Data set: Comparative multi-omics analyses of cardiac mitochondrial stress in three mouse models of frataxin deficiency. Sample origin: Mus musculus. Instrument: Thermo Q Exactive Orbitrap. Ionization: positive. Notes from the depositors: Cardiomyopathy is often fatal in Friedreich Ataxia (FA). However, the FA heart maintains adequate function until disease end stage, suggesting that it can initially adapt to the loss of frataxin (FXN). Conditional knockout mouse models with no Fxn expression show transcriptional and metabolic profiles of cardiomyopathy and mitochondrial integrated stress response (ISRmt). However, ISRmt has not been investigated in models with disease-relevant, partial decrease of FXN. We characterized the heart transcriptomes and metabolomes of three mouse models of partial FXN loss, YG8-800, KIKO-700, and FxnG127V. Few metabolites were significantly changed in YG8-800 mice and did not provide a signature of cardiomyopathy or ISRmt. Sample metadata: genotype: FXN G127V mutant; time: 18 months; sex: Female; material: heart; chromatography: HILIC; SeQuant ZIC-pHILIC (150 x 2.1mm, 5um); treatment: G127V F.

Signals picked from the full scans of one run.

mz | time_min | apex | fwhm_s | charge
130.043 | 11.47 | 1.2e5 | 14 | -
389.346 | 11.47 | 1.2e5 | 407 | -
637.232 | 11.47 | 9.3e4 | 19 | -
319.080 | 11.47 | 9.2e4 | 13 | -
161.071 | 11.47 | 8.5e4 | 62 | -
127.050 | 11.47 | 8.1e4 | 366 | -
220.025 | 11.47 | 7.9e4 | 12 | -
759.222 | 11.47 | 7.5e4 | 18 | -
252.108 | 11.47 | 7.1e4 | 12 | -
617.140 | 11.47 | 7.0e4 | 7 | -
172.061 | 11.49 | 3.0e5 | 13 | -
471.182 | 11.49 | 1.5e5 | 12 | 1
426.048 | 11.49 | 1.4e5 | 25 | -
148.499 | 11.49 | 1.3e5 | 12 | -
365.106 | 11.49 | 1.2e5 | 11 | -
179.064 | 11.49 | 1.2e5 | 24 | -
159.158 | 11.49 | 1.1e5 | 20 | -
157.134 | 11.49 | 1.0e5 | 14 | -
342.140 | 11.49 | 9.2e4 | 28 | -
245.074 | 11.49 | 8.2e4 | 10 | -
164.143 | 11.49 | 8.0e4 | 6 | -
610.184 | 11.49 | 7.8e4 | 7 | -
392.034 | 11.49 | 7.8e4 | 6 | -
354.285 | 11.49 | 7.7e4 | 40 | -
199.108 | 11.49 | 3.8e4 | 254 | -
170.043 | 11.51 | 3.6e5 | 13 | -
306.093 | 11.51 | 3.2e5 | 14 | -
189.087 | 11.51 | 2.6e5 | 17 | -
425.044 | 11.51 | 2.5e5 | 22 | -
131.047 | 11.51 | 2.1e5 | 12 | -
227.034 | 11.51 | 2.0e5 | 14 | -
345.096 | 11.51 | 1.7e5 | 10 | -
206.049 | 11.51 | 1.6e5 | 16 | -
282.118 | 11.51 | 1.5e5 | 12 | -
142.123 | 11.51 | 1.2e5 | 26 | -
317.095 | 11.51 | 9.3e4 | 13 | -
758.221 | 11.51 | 8.0e4 | 24 | -
120.081 | 11.51 | 8.0e4 | 7 | -
82.048 | 11.51 | 7.8e4 | 7 | -
304.101 | 11.51 | 7.5e4 | 7 | -
75.031 | 11.51 | 7.5e4 | 11 | -
337.079 | 11.51 | 7.4e4 | 8 | -
136.112 | 11.51 | 7.0e4 | 368 | -
213.094 | 11.51 | 5.7e4 | 16 | -
288.083 | 11.51 | 3.9e4 | 6 | -
345.085 | 11.51 | 3.9e4 | 10 | -
270.064 | 11.53 | 3.8e5 | 12 | -
233.150 | 11.53 | 3.5e5 | 13 | -
332.095 | 11.53 | 2.9e5 | 8 | -
466.125 | 11.53 | 1.7e5 | 11 | -
85.028 | 11.53 | 1.4e5 | 11 | -
187.019 | 11.53 | 1.3e5 | 13 | -
227.060 | 11.53 | 1.3e5 | 19 | -
613.178 | 11.53 | 1.2e5 | 11 | -
464.136 | 11.53 | 1.2e5 | 8 | -
226.038 | 11.53 | 1.1e5 | 10 | -
594.400 | 11.53 | 1.1e5 | 6 | -
339.077 | 11.53 | 1.1e5 | 11 | -
167.082 | 11.53 | 1.0e5 | 410 | -
164.071 | 11.53 | 9.8e4 | 372 | -
175.119 | 11.53 | 9.8e4 | 32 | -
140.082 | 11.53 | 9.1e4 | 135 | -
128.082 | 11.53 | 7.7e4 | 8 | -
138.091 | 11.53 | 7.7e4 | 12 | -
119.060 | 11.53 | 7.4e4 | 18 | -
536.166 | 11.53 | 6.7e4 | 14 | -
319.072 | 11.53 | 6.7e4 | 11 | -
292.103 | 11.53 | 6.3e4 | 5 | -
345.106 | 11.53 | 5.1e4 | 8 | -
273.066 | 11.53 | 4.3e4 | 10 | -
457.096 | 11.53 | 3.6e4 | 6 | -
130.046 | 11.55 | 2.9e5 | 5 | -
268.060 | 11.55 | 1.9e5 | 16 | -
168.032 | 11.55 | 1.8e5 | 10 | -
332.039 | 11.55 | 1.7e5 | 12 | -
359.148 | 11.55 | 1.0e5 | 18 | -
252.054 | 11.55 | 8.9e4 | 7 | -
469.071 | 11.55 | 3.0e4 | 11 | -
148.049 | 11.57 | 3.9e5 | 7 | -
194.118 | 11.57 | 2.3e5 | 414 | -
285.119 | 11.57 | 1.9e5 | 19 | -
148.074 | 11.57 | 1.7e5 | 17 | -
339.065 | 11.57 | 1.5e5 | 12 | -
355.042 | 11.57 | 1.4e5 | 10 | -
110.071 | 11.57 | 1.1e5 | 19 | -
180.087 | 11.57 | 1.1e5 | 14 | -
180.045 | 11.57 | 9.8e4 | 11 | -
230.051 | 11.57 | 9.1e4 | 12 | -
488.107 | 11.57 | 8.5e4 | 8 | -
130.061 | 11.57 | 8.1e4 | 17 | -
148.004 | 11.57 | 6.7e4 | 29 | -
361.059 | 11.57 | 6.0e4 | 8 | -
635.138 | 11.57 | 5.7e4 | 12 | -
130.123 | 11.57 | 5.4e4 | 13 | -
208.064 | 11.59 | 2.1e5 | 12 | -
790.105 | 11.59 | 1.7e5 | 17 | 1
261.156 | 11.59 | 1.6e5 | 13 | -
274.103 | 11.59 | 1.4e5 | 12 | -
169.080 | 11.59 | 1.0e5 | 52 | -
185.092 | 11.59 | 7.9e4 | 30 | -
98.060 | 11.59 | 7.2e4 | 47 | -
168.077 | 11.59 | 7.0e4 | 117 | -
194.048 | 11.59 | 6.9e4 | 10 | -
112.076 | 11.59 | 6.9e4 | 11 | -
502.095 | 11.59 | 6.9e4 | 10 | -
473.075 | 11.59 | 6.4e4 | 11 | -
274.069 | 11.61 | 4.2e5 | 16 | 1
652.230 | 11.61 | 2.5e5 | 13 | 1
163.079 | 11.61 | 1.9e5 | 13 | -
296.051 | 11.61 | 1.4e5 | 11 | -
306.130 | 11.61 | 1.2e5 | 20 | -
100.112 | 11.61 | 1.0e5 | 386 | -
215.223 | 11.61 | 1.0e5 | 15 | -
155.082 | 11.61 | 1.0e5 | 181 | -
269.107 | 11.61 | 8.8e4 | 155 | -
252.144 | 11.61 | 7.9e4 | 7 | -
309.166 | 11.61 | 7.4e4 | 11 | -
103.131 | 11.61 | 7.2e4 | 357 | -
337.561 | 11.61 | 6.8e4 | 11 | -
401.122 | 11.61 | 6.3e4 | 8 | -
191.037 | 11.61 | 6.1e4 | 7 | -
836.177 | 11.61 | 5.0e4 | 10 | -
333.086 | 11.61 | 5.0e4 | 6 | -
85.346 | 11.61 | 4.3e4 | 6 | -
139.018 | 11.63 | 9.0e4 | 17 | -
319.120 | 11.63 | 7.2e4 | 22 | -
150.058 | 11.63 | 6.9e4 | 104 | -
241.227 | 11.63 | 6.9e4 | 199 | -
559.095 | 11.63 | 6.4e4 | 10 | -
165.066 | 11.63 | 6.4e4 | 355 | -
239.150 | 11.63 | 5.3e4 | 12 | -
776.182 | 11.63 | 5.1e4 | 7 | -
271.104 | 11.65 | 2.3e5 | 18 | -
466.099 | 11.65 | 8.7e4 | 6 | -
248.170 | 11.65 | 7.6e4 | 162 | -
533.079 | 11.65 | 6.5e4 | 9 | -
76.076 | 11.65 | 6.3e4 | 53 | -
225.196 | 11.65 | 4.6e4 | 357 | -
153.139 | 11.65 | 4.1e4 | 355 | -
347.229 | 11.67 | 2.5e5 | 16 | -
254.069 | 11.67 | 2.4e5 | 13 | -
303.067 | 11.67 | 1.6e5 | 7 | -
288.119 | 11.67 | 1.0e5 | 12 | -
365.113 | 11.67 | 9.7e4 | 10 | -
325.050 | 11.67 | 6.5e4 | 6 | -
246.120 | 11.67 | 6.4e4 | 16 | -
294.088 | 11.67 | 5.4e4 | 11 | -
181.097 | 11.67 | 5.0e4 | 59 | -
164.067 | 11.67 | 3.4e4 | 10 | -
319.045 | 11.69 | 2.3e5 | 9 | -
442.185 | 11.69 | 1.2e5 | 10 | -
663.142 | 11.69 | 9.2e4 | 13 | -
281.098 | 11.69 | 9.1e4 | 10 | -
452.083 | 11.69 | 8.1e4 | 9 | -
421.112 | 11.69 | 6.2e4 | 6 | -
152.082 | 11.69 | 5.9e4 | 9 | -
150.078 | 11.69 | 4.9e4 | 353 | -
184.097 | 11.69 | 4.8e4 | 21 | -
134.039 | 11.71 | 1.3e5 | 11 | -
316.079 | 11.71 | 1.2e5 | 16 | -
216.035 | 11.71 | 5.4e4 | 12 | -
202.108 | 11.71 | 3.7e4 | 20 | -
194.102 | 11.71 | 3.3e4 | 10 | -
238.092 | 11.71 | 2.8e4 | 10 | -
175.071 | 11.73 | 2.4e5 | 12 | -
135.042 | 11.73 | 7.6e4 | 11 | -
114.062 | 11.73 | 6.0e4 | 53 | -
257.061 | 11.73 | 5.1e4 | 13 | -
348.233 | 11.73 | 4.2e4 | 11 | -
560.162 | 11.73 | 3.9e4 | 6 | -
124.051 | 11.73 | 3.1e4 | 58 | -
293.084 | 11.75 | 4.1e5 | 20 | -
422.089 | 11.75 | 1.0e5 | 10 | -
115.050 | 11.75 | 7.4e4 | 20 | -
219.098 | 11.75 | 7.2e4 | 28 | -
330.553 | 11.75 | 6.2e4 | 7 | -
122.086 | 11.75 | 5.6e4 | 69 | -
291.069 | 11.75 | 4.7e4 | 11 | -
328.125 | 11.75 | 3.8e4 | 7 | -
314.075 | 11.75 | 3.6e4 | 9 | -
127.061 | 11.75 | 3.3e4 | 210 | -
147.082 | 11.75 | 3.3e4 | 18 | -
74.024 | 11.77 | 2.7e5 | 11 | -
156.027 | 11.77 | 1.6e5 | 10 | -
438.067 | 11.77 | 1.5e5 | 10 | -
267.082 | 11.77 | 1.1e5 | 10 | -
277.047 | 11.77 | 8.5e4 | 12 | -
273.119 | 11.77 | 8.2e4 | 14 | -
247.129 | 11.77 | 7.7e4 | 13 | -
322.070 | 11.77 | 4.3e4 | 13 | -
213.018 | 11.77 | 3.6e4 | 14 | -
259.059 | 11.77 | 3.4e4 | 11 | -
289.052 | 11.79 | 2.5e5 | 11 | 1
134.041 | 11.79 | 1.1e5 | 5 | -
424.077 | 11.79 | 7.0e4 | 9 | -
291.040 | 11.79 | 6.7e4 | 13 | -
557.116 | 11.79 | 5.3e4 | 7 | -
128.046 | 11.79 | 5.1e4 | 84 | -
446.060 | 11.79 | 4.8e4 | 9 | -
122.078 | 11.79 | 4.5e4 | 49 | -
479.076 | 11.79 | 4.3e4 | 10 | -
114.063 | 11.79 | 4.1e4 | 33 | -
298.101 | 11.81 | 2.7e5 | 11 | -
470.144 | 11.81 | 1.5e5 | 19 | -
311.034 | 11.81 | 1.4e5 | 10 | -
327.011 | 11.81 | 1.4e5 | 14 | -
256.093 | 11.81 | 1.3e5 | 13 | -
638.214 | 11.81 | 1.3e5 | 13 | -
254.045 | 11.81 | 1.2e5 | 16 | -
289.064 | 11.81 | 4.9e4 | 8 | -
204.134 | 11.81 | 4.8e4 | 13 | -
273.039 | 11.81 | 4.0e4 | 13 | -
113.035 | 11.81 | 3.7e4 | 15 | -
371.056 | 11.81 | 3.2e4 | 9 | -
234.077 | 11.84 | 3.9e5 | 28 | -
323.145 | 11.84 | 3.1e5 | 19 | 1
232.141 | 11.84 | 1.4e5 | 14 | -
199.044 | 11.84 | 1.2e5 | 10 | -
250.051 | 11.84 | 1.1e5 | 14 | -
333.028 | 11.84 | 9.1e4 | 13 | -
147.113 | 11.84 | 8.8e4 | 20 | -
305.146 | 11.84 | 8.7e4 | 14 | -
271.046 | 11.84 | 7.9e4 | 10 | -
212.053 | 11.84 | 7.4e4 | 10 | -
328.075 | 11.84 | 4.9e4 | 10 | -
218.125 | 11.84 | 4.0e4 | 8 | -
177.062 | 11.84 | 4.0e4 | 13 | -
290.085 | 11.84 | 3.6e4 | 6 | -
259.051 | 11.84 | 3.4e4 | 11 | -
169.986 | 11.84 | 3.2e4 | 14 | -
170.097 | 11.84 | 2.8e4 | 5 | -
169.058 | 11.86 | 8.7e4 | 9 | -
332.095 | 11.86 | 8.4e4 | 8 | -
122.077 | 11.86 | 5.8e4 | 79 | -
190.071 | 11.86 | 4.6e4 | 16 | -
270.148 | 11.86 | 4.6e4 | 23 | -
522.203 | 11.88 | 2.7e5 | 24 | 1
151.087 | 11.88 | 2.2e5 | 24 | -
318.202 | 11.88 | 1.1e5 | 9 | -
218.114 | 11.88 | 3.5e4 | 21 | -
134.060 | 11.88 | 3.1e4 | 6 | -
185.021 | 11.88 | 3.0e4 | 29 | -
190.119 | 11.90 | 1.2e5 | 15 | -
144.102 | 11.90 | 1.2e5 | 15 | -
284.086 | 11.90 | 1.1e5 | 9 | -
344.005 | 11.90 | 7.6e4 | 5 | -
262.140 | 11.90 | 6.8e4 | 29 | -
222.005 | 11.90 | 4.1e4 | 5 | -
170.081 | 11.90 | 3.4e4 | 339 | -
319.161 | 11.90 | 3.2e4 | 5 | -
276.155 | 11.92 | 2.6e5 | 16 | -
216.985 | 11.92 | 2.5e5 | 6 | -
326.102 | 11.92 | 1.6e5 | 14 | -
333.169 | 11.92 | 1.1e5 | 23 | -
290.146 | 11.92 | 1.1e5 | 13 | -
186.034 | 11.92 | 1.1e5 | 61 | -
247.140 | 11.92 | 8.1e4 | 16 | -
280.103 | 11.92 | 5.4e4 | 16 | -
164.092 | 11.92 | 4.4e4 | 154 | -
133.076 | 11.92 | 3.6e4 | 19 | -
124.024 | 11.92 | 3.4e4 | 15 | -
164.055 | 11.94 | 6.1e4 | 15 | -
173.092 | 11.94 | 3.6e4 | 46 | -
184.090 | 11.94 | 3.4e4 | 9 | -
315.130 | 11.94 | 3.4e4 | 6 | -
120.081 | 11.94 | 2.9e4 | 19 | -
292.103 | 11.96 | 3.4e5 | 11 | 1
306.058 | 11.96 | 2.6e5 | 11 | -
388.998 | 11.96 | 1.8e5 | 15 | -
677.191 | 11.96 | 3.4e4 | 5 | -
562.095 | 11.96 | 3.4e4 | 5 | -
539.016 | 11.96 | 3.2e4 | 11 | -
75.055 | 11.96 | 3.1e4 | 19 | -
561.014 | 11.98 | 1.2e5 | 14 | -
382.981 | 11.98 | 1.2e5 | 16 | -
173.012 | 11.98 | 8.3e4 | 10 | -
380.112 | 11.98 | 6.2e4 | 6 | -
542.068 | 11.98 | 6.1e4 | 14 | -
173.028 | 11.98 | 5.9e4 | 9 | -
324.046 | 11.98 | 5.2e4 | 18 | -
421.077 | 11.98 | 4.5e4 | 13 | -
232.037 | 11.98 | 4.4e4 | 24 | -
153.077 | 11.98 | 3.6e4 | 172 | -
480.105 | 11.98 | 3.6e4 | 10 | -
132.072 | 11.98 | 3.5e4 | 127 | -
178.086 | 11.98 | 3.3e4 | 41 | -
358.004 | 11.98 | 3.3e4 | 10 | -
318.130 | 11.98 | 3.1e4 | 12 | -
333.086 | 11.98 | 3.0e4 | 16 | -
260.053 | 12.00 | 3.3e5 | 11 | -
124.087 | 12.00 | 3.3e5 | 368 | 1
190.107 | 12.00 | 3.1e5 | 178 | -
320.074 | 12.00 | 1.3e5 | 12 | -
284.053 | 12.00 | 9.9e4 | 15 | -
165.114 | 12.00 | 6.6e4 | 37 | -
252.073 | 12.00 | 6.3e4 | 9 | -
137.059 | 12.00 | 6.3e4 | 262 | -
250.998 | 12.00 | 6.0e4 | 15 | -
276.084 | 12.00 | 6.0e4 | 10 | -
187.108 | 12.00 | 5.8e4 | 371 | -
156.066 | 12.00 | 5.6e4 | 28 | -
312.016 | 12.00 | 5.1e4 | 16 | -
368.993 | 12.00 | 4.3e4 | 10 | -
178.072 | 12.00 | 3.6e4 | 15 | -
210.097 | 12.00 | 3.3e4 | 5 | -
406.090 | 12.00 | 3.2e4 | 9 | -
242.079 | 12.03 | 3.8e5 | 11 | -
219.134 | 12.03 | 3.4e5 | 15 | 1
336.022 | 12.03 | 3.0e5 | 14 | -
508.037 | 12.03 | 1.9e5 | 14 | -
335.135 | 12.03 | 1.7e5 | 18 | 1
302.064 | 12.03 | 1.2e5 | 16 | -
257.000 | 12.03 | 1.1e5 | 16 | -
539.033 | 12.03 | 1.1e5 | 12 | -
205.035 | 12.03 | 9.3e4 | 15 | -
277.139 | 12.03 | 7.2e4 | 12 | -
152.038 | 12.03 | 6.9e4 | 14 | -
296.038 | 12.03 | 6.6e4 | 16 | -
680.050 | 12.03 | 6.0e4 | 10 | -
186.087 | 12.03 | 5.9e4 | 54 | -
174.076 | 12.03 | 5.6e4 | 16 | -
282.035 | 12.03 | 5.6e4 | 13 | -
477.041 | 12.03 | 5.0e4 | 9 | -
298.036 | 12.03 | 4.9e4 | 14 | -
241.155 | 12.03 | 4.5e4 | 220 | -
210.977 | 12.03 | 4.5e4 | 11 | -
390.962 | 12.03 | 4.4e4 | 9 | -
658.068 | 12.03 | 4.4e4 | 7 | -
284.197 | 12.03 | 4.1e4 | 5 | -
475.161 | 12.03 | 3.6e4 | 7 | -
627.073 | 12.03 | 3.5e4 | 6 | -
118.065 | 12.03 | 3.5e4 | 357 | -
319.125 | 12.03 | 3.4e4 | 9 | -
283.045 | 12.05 | 4.2e5 | 11 | -
220.082 | 12.05 | 4.0e5 | 12 | -
218.079 | 12.05 | 2.5e5 | 9 | -
486.054 | 12.05 | 2.2e5 | 11 | -
164.008 | 12.05 | 1.9e5 | 15 | -
517.049 | 12.05 | 1.6e5 | 11 | -
455.059 | 12.05 | 1.2e5 | 11 | -
470.048 | 12.05 | 1.2e5 | 16 | -
554.996 | 12.05 | 9.6e4 | 12 | -
293.021 | 12.05 | 9.5e4 | 18 | -
251.185 | 12.05 | 8.4e4 | 361 | -
116.011 | 12.05 | 7.4e4 | 12 | -
396.084 | 12.05 | 7.0e4 | 10 | -
253.008 | 12.05 | 6.7e4 | 12 | -
327.024 | 12.05 | 5.8e4 | 10 | -
251.994 | 12.05 | 5.4e4 | 15 | -
509.999 | 12.05 | 4.8e4 | 9 | -
356.087 | 12.05 | 4.7e4 | 9 | -
158.118 | 12.05 | 3.8e4 | 15 | -
524.001 | 12.05 | 3.8e4 | 12 | -
425.022 | 12.05 | 3.7e4 | 10 | -
353.114 | 12.05 | 3.5e4 | 12 | -
155.045 | 12.05 | 3.3e4 | 189 | -
84.057 | 12.05 | 2.8e4 | 14 | -
176.067 | 12.07 | 8.2e4 | 12 | -
427.078 | 12.07 | 5.9e4 | 10 | -
164.082 | 12.07 | 4.9e4 | 213 | -
187.071 | 12.07 | 4.7e4 | 6 | -
327.045 | 12.07 | 4.1e4 | 9 | -
304.162 | 12.07 | 4.0e4 | 11 | -
132.082 | 12.07 | 3.2e4 | 14 | -
191.066 | 12.09 | 2.8e5 | 15 | -
155.010 | 12.09 | 7.4e4 | 15 | -
231.027 | 12.09 | 4.4e4 | 9 | -
191.111 | 12.09 | 3.5e4 | 31 | -
235.092 | 12.11 | 2.9e5 | 11 | -
701.098 | 12.11 | 1.1e5 | 10 | -
386.061 | 12.11 | 7.5e4 | 9 | -
209.021 | 12.11 | 6.5e4 | 14 | -
732.093 | 12.11 | 5.8e4 | 7 | -
472.110 | 12.11 | 5.4e4 | 9 | -
622.142 | 12.11 | 4.6e4 | 9 | -
155.118 | 12.11 | 3.9e4 | 354 | -
754.076 | 12.11 | 3.8e4 | 6 | -
197.092 | 12.11 | 3.5e4 | 9 | -
832.240 | 12.11 | 2.9e4 | 18 | -
508.171 | 12.13 | 1.4e5 | 11 | -
582.061 | 12.13 | 1.1e5 | 11 | -
466.063 | 12.13 | 1.0e5 | 10 | -
267.024 | 12.13 | 8.7e4 | 10 | -
467.154 | 12.13 | 8.1e4 | 14 | -
274.103 | 12.13 | 7.4e4 | 11 | -
184.028 | 12.13 | 6.1e4 | 13 | -
337.041 | 12.13 | 6.0e4 | 6 | -
417.056 | 12.13 | 5.9e4 | 9 | -
591.147 | 12.13 | 5.3e4 | 7 | -
244.082 | 12.13 | 4.3e4 | 9 | -
288.075 | 12.13 | 2.8e4 | 6 | -
497.057 | 12.15 | 2.1e5 | 9 | -
406.039 | 12.15 | 1.7e5 | 8 | -
339.070 | 12.15 | 1.1e5 | 14 | -
191.010 | 12.15 | 7.5e4 | 11 | -
519.039 | 12.15 | 5.6e4 | 6 | -
334.090 | 12.15 | 5.3e4 | 16 | -
158.045 | 12.15 | 3.3e4 | 11 | -
375.044 | 12.15 | 3.3e4 | 8 | -
353.062 | 12.17 | 3.6e5 | 10 | -
